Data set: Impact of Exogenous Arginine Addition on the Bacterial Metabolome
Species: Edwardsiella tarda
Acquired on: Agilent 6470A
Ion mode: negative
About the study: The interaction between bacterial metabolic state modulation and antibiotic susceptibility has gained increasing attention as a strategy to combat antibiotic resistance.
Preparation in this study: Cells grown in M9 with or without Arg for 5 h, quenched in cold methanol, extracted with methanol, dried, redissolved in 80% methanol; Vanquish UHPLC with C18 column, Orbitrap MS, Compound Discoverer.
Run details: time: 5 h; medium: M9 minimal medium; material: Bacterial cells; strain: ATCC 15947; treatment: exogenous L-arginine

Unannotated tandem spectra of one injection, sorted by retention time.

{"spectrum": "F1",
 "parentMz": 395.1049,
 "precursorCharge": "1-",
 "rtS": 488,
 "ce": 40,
 "msms": {"96.959": 92, "102.947": 13, "146.938": 16, "190.928": 14, "218.881": 42, "225.185": 19, "226.189": 14, "227.201": 45, "265.148": 100, "395.106": 48}}

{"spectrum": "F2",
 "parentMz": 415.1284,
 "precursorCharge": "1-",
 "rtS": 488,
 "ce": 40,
 "msms": {"78.958": 7, "82.035": 6, "106.027": 5, "185.078": 40, "201.848": 5, "220.837": 12, "220.863": 20, "375.014": 6, "415.129": 100}}

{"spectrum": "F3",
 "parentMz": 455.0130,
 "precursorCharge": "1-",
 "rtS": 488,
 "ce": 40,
 "msms": {"78.958": 30, "110.141": 11, "112.984": 19, "152.995": 39, "218.829": 31, "218.856": 62, "225.187": 50, "226.190": 100, "227.200": 16, "344.971": 11}}

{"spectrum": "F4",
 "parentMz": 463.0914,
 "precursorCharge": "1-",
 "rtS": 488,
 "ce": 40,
 "msms": {"78.958": 9, "96.959": 16, "174.955": 6, "265.147": 27, "267.233": 10, "295.021": 6, "295.265": 100, "352.978": 5, "395.108": 26, "402.991": 6}}

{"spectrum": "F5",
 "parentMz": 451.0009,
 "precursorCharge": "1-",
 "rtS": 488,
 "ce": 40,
 "msms": {"78.958": 35, "152.995": 19, "157.142": 15, "178.963": 14, "225.186": 100, "226.189": 17, "253.218": 49, "283.230": 26, "283.265": 22, "450.997": 18}}

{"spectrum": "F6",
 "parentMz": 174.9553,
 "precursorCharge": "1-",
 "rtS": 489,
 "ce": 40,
 "msms": {"118.965": 34, "146.960": 100, "160.976": 5, "174.955": 15}}

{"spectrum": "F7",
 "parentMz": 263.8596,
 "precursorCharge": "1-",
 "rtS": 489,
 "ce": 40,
 "msms": {"96.959": 100}}

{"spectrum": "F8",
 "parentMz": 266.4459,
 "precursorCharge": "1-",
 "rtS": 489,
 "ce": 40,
 "msms": {"96.959": 100, "97.958": 6, "98.955": 17, "98.963": 3}}

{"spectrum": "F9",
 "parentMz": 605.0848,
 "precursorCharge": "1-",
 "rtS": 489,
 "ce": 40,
 "msms": {"78.958": 26, "96.959": 45, "112.984": 21, "152.995": 23, "218.827": 16, "218.853": 50, "227.202": 16, "265.148": 100, "333.135": 50, "537.296": 17}}

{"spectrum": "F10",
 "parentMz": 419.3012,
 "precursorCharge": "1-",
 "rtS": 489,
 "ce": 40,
 "msms": {"96.959": 14, "100.932": 22, "115.920": 100, "130.944": 57, "218.811": 18, "218.857": 18, "224.829": 13, "265.149": 29, "348.298": 11, "378.986": 12}}

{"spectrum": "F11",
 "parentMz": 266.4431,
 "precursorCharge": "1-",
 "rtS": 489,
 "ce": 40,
 "msms": {"96.959": 100, "97.958": 6, "98.955": 19, "98.963": 3}}

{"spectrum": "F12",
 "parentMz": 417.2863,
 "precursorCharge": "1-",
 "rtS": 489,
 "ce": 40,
 "msms": {"78.958": 7, "217.941": 100, "229.261": 9, "265.149": 9, "267.868": 7, "313.006": 7, "356.980": 9, "376.989": 11, "396.997": 11}}
